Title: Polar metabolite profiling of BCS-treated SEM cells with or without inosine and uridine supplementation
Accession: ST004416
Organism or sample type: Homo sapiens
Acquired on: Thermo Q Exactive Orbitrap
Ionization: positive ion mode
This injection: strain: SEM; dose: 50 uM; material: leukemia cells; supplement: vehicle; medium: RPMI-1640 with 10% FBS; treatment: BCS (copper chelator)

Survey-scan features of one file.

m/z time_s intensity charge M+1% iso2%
184.098 518 4.6e5 - - -
409.077 518 4.3e5 - - -
375.091 518 2.8e5 - - -
159.113 518 1.4e5 - - -
148.014 519 4.4e5 - - -
710.116 519 4.1e5 - - -
184.092 519 3.6e5 - - -
392.063 519 3.6e5 - - -
176.055 519 3.4e5 - - -
298.096 519 2.7e5 - - -
160.060 519 1.9e5 - - -
305.086 519 1.7e5 - - -
432.055 519 1.5e5 - - -
466.099 519 1.5e5 - - -
135.121 519 1.4e5 - - -
303.117 519 1.2e5 - - -
144.066 520 5.8e5 - - -
426.103 520 2.8e5 - - -
345.105 520 2.6e5 - - -
708.488 520 2.0e5 - - -
746.568 520 1.9e5 - - -
88.039 521 8.4e5 - - -
184.086 521 5.5e5 - - -
691.138 521 5.0e5 1 23 -
530.055 521 4.1e5 - - -
409.089 521 3.3e5 - - -
703.573 521 2.2e5 - - -
160.080 521 1.7e5 - - -
76.458 521 9.2e4 - - -
220.082 522 3.1e5 - - -
664.460 522 2.4e5 - - -
190.071 522 2.0e5 - - -
194.103 522 1.7e5 - - -
158.045 522 1.7e5 - - -
283.175 522 1.2e5 - - -
113.071 522 1.1e5 - - -
180.087 524 6.2e5 - - -
86.096 524 5.0e5 - - -
165.087 524 3.8e5 - - -
376.026 524 3.6e5 - - -
185.092 524 2.5e5 - - -
114.091 524 2.3e5 - - -
543.026 524 2.2e5 - - -
442.037 524 2.0e5 - - -
163.075 524 1.9e5 - - -
444.331 524 1.8e5 - - -
774.598 524 1.7e5 - - -
386.092 524 1.7e5 - - -
125.090 524 1.6e5 - - -
312.114 524 1.6e5 - - -
281.139 524 1.6e5 - - -
305.050 524 1.3e5 - - -
129.066 524 1.2e5 - - -
126.266 525 1.7e5 - - -
504.768 525 1.6e5 - - -
70.065 525 1.2e5 - - -
297.134 525 9.7e4 - - -
184.009 526 8.4e5 - - -
309.079 526 6.6e5 - - -
505.031 526 5.6e5 - - -
505.038 526 4.5e5 - - -
264.047 526 2.6e5 - - -
177.033 526 2.1e5 - - -
80.973 526 1.8e5 - - -
295.211 526 1.6e5 - - -
310.111 526 1.6e5 - - -
278.063 526 1.5e5 - - -
152.047 526 1.5e5 - - -
77.027 526 1.2e5 - - -
163.112 526 1.0e5 - - -
205.086 527 3.4e5 - - -
150.128 527 2.6e5 - - -
746.604 527 2.4e5 1 42 -
163.133 527 1.2e5 - - -
388.254 527 1.1e5 - - -
570.457 527 1.1e5 - - -
309.227 528 2.8e5 - - -
184.093 528 2.5e5 - - -
177.106 528 2.1e5 - - -
364.073 528 1.6e5 - - -
505.372 528 1.6e5 - - -
197.045 528 1.6e5 - - -
148.074 528 1.5e5 - - -
151.097 528 1.5e5 - - -
315.079 528 1.0e5 - - -
92.046 529 4.4e5 - - -
179.064 529 1.3e5 - - -
138.052 529 9.6e4 - - -
345.034 530 4.3e5 - - -
321.045 530 2.3e5 - - -
121.045 530 2.1e5 - - -
576.410 530 2.1e5 - - -
378.069 530 2.0e5 - - -
716.156 530 1.8e5 - - -
311.068 530 1.8e5 - - -
202.180 530 1.6e5 - - -
300.201 530 1.6e5 - - -
174.128 530 1.5e5 - - -
356.086 530 1.5e5 - - -
193.159 530 1.4e5 - - -
774.634 530 1.2e5 - - -
200.164 530 1.2e5 - - -
155.010 530 1.2e5 - - -
507.113 530 1.0e5 - - -
320.074 532 3.1e5 - - -
298.039 532 3.0e5 - - -
357.038 532 2.5e5 - - -
488.358 532 2.2e5 - - -
263.002 532 2.1e5 - - -
184.101 532 2.0e5 - - -
190.048 532 1.4e5 - - -
321.079 532 1.4e5 - - -
462.092 532 1.3e5 - - -
761.587 533 6.7e5 - - -
321.092 533 3.1e5 - - -
448.048 533 2.3e5 - - -
149.066 533 1.5e5 - - -
512.124 533 1.5e5 - - -
542.135 533 1.5e5 - - -
367.016 533 1.3e5 - - -
130.057 533 1.3e5 - - -
142.123 533 1.2e5 - - -
569.146 533 1.1e5 - - -
584.145 534 8.6e5 1 31 -
454.119 534 8.0e5 1 14 -
463.089 534 4.4e5 - - -
250.998 534 2.6e5 - - -
110.027 534 1.8e5 - - -
245.194 534 1.4e5 - - -
382.097 534 1.2e5 - - -
506.257 534 9.2e4 - - -
149.081 534 8.4e4 - - -
489.115 535 4.5e5 - - -
394.078 535 4.0e5 - - -
336.139 535 2.6e5 - - -
532.385 535 2.4e5 - - -
114.055 535 1.4e5 - - -
199.144 535 1.1e5 - - -
410.128 535 1.1e5 - - -
345.043 535 1.1e5 - - -
280.162 535 1.1e5 - - -
172.116 535 8.6e4 - - -
229.199 536 2.9e5 - - -
475.048 536 2.9e5 - - -
446.068 536 1.9e5 - - -
379.020 536 1.5e5 - - -
216.985 536 1.3e5 - - -
358.367 536 1.0e5 - - -
784.584 536 1.0e5 - - -
382.042 536 9.8e4 - - -
301.052 537 7.7e5 1 16 -
279.071 537 4.6e5 - - -
275.135 537 2.3e5 - - -
410.374 537 1.6e5 - - -
264.054 537 1.1e5 - - -
81.045 537 1.1e5 - - -
205.082 539 4.1e5 - - -
383.038 539 3.6e5 - - -
302.087 539 3.1e5 - - -
403.305 539 2.6e5 - - -
462.362 539 2.4e5 - - -
134.081 539 1.4e5 - - -
184.096 539 1.3e5 - - -
155.106 539 1.3e5 - - -
796.620 539 1.3e5 - - -
164.128 539 1.1e5 - - -
261.060 540 5.5e5 - - -
790.621 540 2.0e5 - - -
164.067 540 1.4e5 - - -
148.052 540 1.2e5 - - -
203.062 540 1.0e5 - - -
438.221 540 7.3e4 - - -
184.010 541 2.9e5 - - -
148.056 541 2.8e5 - - -
722.508 541 1.4e5 - - -
353.047 541 1.2e5 - - -
314.146 541 1.2e5 - - -
238.092 541 1.2e5 - - -
138.055 542 5.2e5 - - -
450.018 542 4.3e5 - - -
212.043 542 4.1e5 - - -
331.065 542 2.7e5 - - -
263.054 542 2.1e5 - - -
325.043 542 2.0e5 - - -
426.124 542 1.4e5 - - -
245.027 542 1.2e5 - - -
491.032 542 1.1e5 - - -
315.058 542 9.9e4 - - -
733.556 542 9.8e4 - - -
422.036 543 1.6e5 - - -
283.078 543 1.4e5 - - -
315.174 543 1.0e5 - - -
389.071 543 8.7e4 - - -
405.009 544 2.2e5 - - -
330.103 544 1.5e5 - - -
416.001 544 1.5e5 - - -
602.156 544 1.3e5 - - -
98.984 545 8.6e5 - - -
625.114 545 2.2e5 - - -
460.203 545 1.9e5 - - -
814.629 545 1.3e5 - - -
335.058 547 6.9e5 1 16 -
205.090 547 2.1e5 - - -
178.071 547 1.9e5 - - -
211.169 547 1.7e5 - - -
340.027 547 1.6e5 - - -
184.101 547 1.5e5 - - -
97.028 547 1.1e5 - - -
273.119 547 1.0e5 - - -
630.070 548 6.3e5 1 25 -
260.053 548 4.0e5 - - -
615.153 548 3.8e5 1 37 -
352.320 548 3.2e5 - - -
364.056 548 2.1e5 - - -
147.092 548 1.5e5 - - -
422.337 548 1.5e5 - - -
123.080 548 1.3e5 - - -
652.052 548 1.3e5 - - -
142.123 548 1.1e5 - - -
247.093 549 4.2e5 - - -
185.092 549 4.0e5 - - -
324.058 549 2.8e5 - - -
168.065 549 2.2e5 - - -
732.553 549 2.1e5 - - -
380.167 549 2.0e5 - - -
128.071 549 1.8e5 - - -
392.118 549 1.5e5 - - -
388.254 549 1.3e5 - - -
262.092 549 1.3e5 - - -
359.101 549 1.3e5 - - -
274.092 549 1.2e5 - - -
411.092 549 1.2e5 - - -
168.069 549 1.1e5 - - -
415.084 549 1.0e5 - - -
344.227 549 9.8e4 - - -
133.069 549 9.8e4 - - -
433.331 549 9.6e4 - - -
243.050 550 2.6e5 - - -
320.061 550 2.2e5 - - -
150.027 550 1.8e5 - - -
126.055 550 1.5e5 - - -
148.012 550 1.4e5 - - -
371.315 550 9.9e4 - - -
242.175 550 9.3e4 - - -
308.097 551 2.4e5 - - -
433.095 551 2.1e5 - - -
323.060 551 2.1e5 - - -
812.614 551 2.1e5 - - -
280.162 551 1.2e5 - - -
221.065 551 1.1e5 - - -
283.175 551 1.0e5 - - -
276.119 552 2.5e5 - - -
365.105 552 2.5e5 - - -
277.055 552 2.2e5 - - -
347.097 552 1.9e5 - - -
394.352 552 1.6e5 - - -
320.108 552 1.2e5 - - -
378.102 552 1.2e5 - - -
123.092 552 1.1e5 - - -
285.094 554 3.5e5 - - -
271.044 554 2.5e5 - - -
194.085 554 2.0e5 - - -
214.180 554 1.9e5 - - -
377.166 554 1.8e5 - - -
123.100 554 1.7e5 - - -
270.148 554 1.3e5 - - -
325.095 554 1.2e5 - - -
255.064 555 3.4e5 - - -
424.089 555 2.7e5 - - -
417.044 555 2.6e5 - - -
410.129 555 1.5e5 - - -
379.027 555 1.4e5 - - -
414.124 555 1.2e5 - - -
72.044 555 1.2e5 - - -
384.094 555 8.4e4 - - -
348.070 556 5.5e5 - - -
490.140 556 2.9e5 - - -
762.593 556 2.8e5 1 46 -
642.032 556 1.2e5 - - -
307.065 557 8.4e5 - - -
215.055 557 4.5e5 - - -
235.092 557 3.6e5 - - -
381.042 557 3.0e5 - - -
137.046 557 2.8e5 - - -
90.091 557 2.7e5 - - -
277.139 557 1.9e5 - - -
245.027 557 1.2e5 - - -
380.118 557 1.1e5 - - -
166.086 557 1.1e5 - - -
174.998 557 9.1e4 - - -
129.018 558 8.1e5 - - -
325.076 558 7.4e5 - - -
233.065 558 6.2e5 - - -
412.089 558 3.6e5 - - -
164.055 558 2.7e5 - - -
757.087 558 2.7e5 - - -
266.087 558 2.3e5 - - -
144.029 558 1.6e5 - - -
481.099 558 1.6e5 - - -
197.045 558 1.6e5 - - -
256.030 558 1.6e5 - - -
197.056 558 1.4e5 - - -
128.107 558 1.0e5 - - -
263.076 559 7.7e5 - - -
249.000 559 3.7e5 - - -
335.097 559 3.6e5 - - -
445.098 559 3.1e5 - - -
187.071 559 2.3e5 - - -
125.076 559 1.9e5 - - -
100.039 559 1.9e5 - - -
350.071 559 1.7e5 - - -
167.034 559 1.6e5 - - -
207.061 559 1.5e5 - - -
255.047 559 1.4e5 - - -
200.165 559 1.2e5 - - -
175.148 559 1.1e5 - - -
157.013 560 8.1e5 - - -
339.345 560 6.0e5 1 14 -
175.024 560 5.2e5 - - -
349.054 560 4.5e5 - - -
425.054 560 3.4e5 - - -
255.008 560 2.0e5 - - -
329.048 560 2.0e5 - - -
173.056 560 1.8e5 - - -
235.056 560 1.7e5 - - -
583.092 560 1.3e5 - - -
148.108 560 1.0e5 - - -
332.045 560 9.1e4 - - -
146.045 562 7.1e5 - - -
215.016 562 6.7e5 - - -
190.034 562 4.7e5 - - -
245.065 562 4.6e5 - - -
366.072 562 4.0e5 1 40 -
184.143 562 3.1e5 - - -
215.066 562 2.9e5 - - -
142.026 562 1.7e5 - - -
189.039 562 1.5e5 - - -
351.092 562 1.4e5 - - -
208.170 562 1.4e5 - - -
308.069 562 1.3e5 - - -
514.121 562 9.6e4 - - -
128.034 563 6.4e5 - - -
211.045 563 5.1e5 - - -
433.039 563 4.9e5 - - -
241.031 563 4.8e5 - - -
451.050 563 4.6e5 - - -
472.130 563 3.9e5 - - -
193.034 563 3.4e5 - - -
225.072 563 2.8e5 - - -
234.061 563 2.5e5 - - -
460.110 563 1.8e5 - - -
451.119 563 1.8e5 - - -
198.185 563 1.7e5 - - -
111.008 563 1.3e5 - - -
118.050 563 1.3e5 - - -
450.053 563 1.3e5 - - -
197.006 563 1.2e5 - - -
365.056 563 7.5e4 - - -
324.092 564 8.6e5 - - -
319.077 564 8.3e5 - - -
532.115 564 6.6e5 - - -
132.029 564 5.7e5 - - -
386.092 564 5.4e5 - - -
206.066 564 4.3e5 - - -
427.087 564 4.1e5 - - -
216.050 564 3.8e5 - - -
442.100 564 3.8e5 - - -
257.076 564 3.3e5 - - -
336.326 564 3.3e5 - - -
462.054 564 3.2e5 - - -
113.023 564 2.8e5 - - -
663.453 564 2.6e5 - - -
420.098 564 2.3e5 - - -
270.103 564 2.2e5 - - -
258.061 564 2.2e5 - - -
426.124 564 2.0e5 - - -
488.124 564 1.8e5 - - -
306.082 564 1.8e5 - - -
126.019 564 1.8e5 - - -
524.106 564 1.7e5 - - -
190.108 564 1.7e5 - - -
130.055 564 1.7e5 - - -
219.057 564 1.6e5 - - -
154.050 564 1.6e5 - - -
159.029 564 1.5e5 - - -
172.061 564 1.5e5 - - -
436.108 564 1.4e5 - - -
444.043 564 1.3e5 - - -
218.066 564 1.3e5 - - -
270.059 564 1.2e5 - - -
292.114 564 1.2e5 - - -
432.043 564 1.2e5 - - -
537.193 564 1.1e5 - - -
182.081 564 1.0e5 - - -
208.045 565 7.2e5 - - -
314.108 565 3.8e5 - - -
262.103 565 3.6e5 - - -
291.082 565 3.3e5 - - -
477.085 565 2.6e5 - - -
375.090 565 2.6e5 - - -
